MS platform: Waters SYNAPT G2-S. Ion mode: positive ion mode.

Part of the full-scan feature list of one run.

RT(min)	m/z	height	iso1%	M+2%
2.24	371.132	1.1e3	-	-
2.24	181.049	9.8e2	-	-
2.24	207.101	9.1e2	-	-
2.24	204.102	8.6e2	-	-
2.24	204.069	8.5e2	-	-
2.24	211.096	7.3e2	-	-
2.24	237.111	4.5e2	-	-
2.25	160.076	2.9e3	-	-
2.25	223.096	2.5e3	-	-
2.25	373.148	2.5e3	-	-
2.25	152.107	2.1e3	-	-
2.25	297.167	2.0e3	-	-
2.25	316.121	9.8e2	-	-
2.25	463.254	8.7e2	-	-
2.25	221.154	8.7e2	-	-
2.25	193.159	6.1e2	-	-
2.25	194.117	3.7e2	-	-
2.27	344.206	2.9e3	-	-
2.27	215.084	2.2e3	-	-
2.27	184.097	2.2e3	-	-
2.27	197.117	1.8e3	-	-
2.27	118.065	1.7e3	-	-
2.27	153.090	1.2e3	-	-
2.27	254.139	7.3e2	-	-
2.27	264.123	6.5e2	-	-
2.27	283.165	5.1e2	-	-
2.29	503.118	4.0e3	-	-
2.29	327.202	3.9e3	-	-
2.29	351.138	3.9e3	-	-
2.29	357.152	2.8e3	-	-
2.29	274.108	2.1e3	-	-
2.29	165.128	1.8e3	-	-
2.29	265.155	1.1e3	-	-
2.29	463.086	8.8e2	-	-
2.29	258.133	7.3e2	-	-
2.31	360.147	2.9e3	-	-
2.31	103.055	1.6e3	-	-
2.31	159.092	1.5e3	-	-
2.31	181.123	1.5e3	-	-
2.31	342.137	1.3e3	-	-
2.31	331.138	5.9e2	-	-
2.32	435.127	3.1e3	-	-
2.32	149.060	3.0e3	-	-
2.32	212.128	1.9e3	-	-
2.32	242.139	1.2e3	-	-
2.32	167.070	1.1e3	-	-
2.32	282.131	9.4e2	-	-
2.32	221.117	4.5e2	-	-
2.32	201.127	4.4e2	-	-
2.34	326.196	5.4e3	-	-
2.34	163.039	5.2e3	-	-
2.34	450.139	4.0e3	-	-
2.34	251.128	1.8e3	-	-
2.34	107.049	1.5e3	-	-
2.34	188.107	1.1e3	-	-
2.34	276.125	5.0e2	-	-
2.36	166.087	8.3e2	-	-
2.37	211.131	2.0e3	-	-
2.37	427.195	7.8e2	-	-
2.37	162.055	5.3e2	-	-
2.37	337.175	5.2e2	-	-
2.39	151.112	2.8e3	-	-
2.39	225.124	1.2e3	-	-
2.39	242.175	1.1e3	-	-
2.39	371.129	6.7e2	-	-
2.41	109.101	5.7e3	-	-
2.41	180.138	5.7e3	-	-
2.41	248.126	5.1e3	-	-
2.41	266.137	4.9e3	-	-
2.41	123.117	2.5e3	-	-
2.41	425.177	2.3e3	-	-
2.41	208.134	1.9e3	-	-
2.41	207.066	1.6e3	-	-
2.41	288.089	1.5e3	-	-
2.41	348.184	1.2e3	-	-
2.41	233.154	1.2e3	-	-
2.41	348.110	1.0e3	-	-
2.41	297.168	9.5e2	-	-
2.41	251.164	6.4e2	-	-
2.41	343.135	5.6e2	-	-
2.43	178.087	1.8e3	-	-
2.43	135.044	1.5e3	-	-
2.43	175.149	1.5e3	-	-
2.43	132.081	1.0e3	-	-
2.43	177.127	8.2e2	-	-
2.43	144.102	3.4e2	-	-
2.45	469.073	5.7e3	-	-
2.45	224.128	5.6e3	-	-
2.45	149.096	4.3e3	-	-
2.45	264.121	2.9e3	-	-
2.45	178.122	1.3e3	-	-
2.45	125.097	4.1e2	-	-
2.47	426.176	2.8e3	-	-
2.47	120.081	8.3e2	-	-
2.47	179.070	4.6e2	-	-
2.49	241.105	1.2e3	-	-
2.51	369.152	1.9e3	-	-
2.51	223.096	1.8e3	-	-
2.51	181.086	1.8e3	-	-
2.51	287.055	1.7e3	-	-
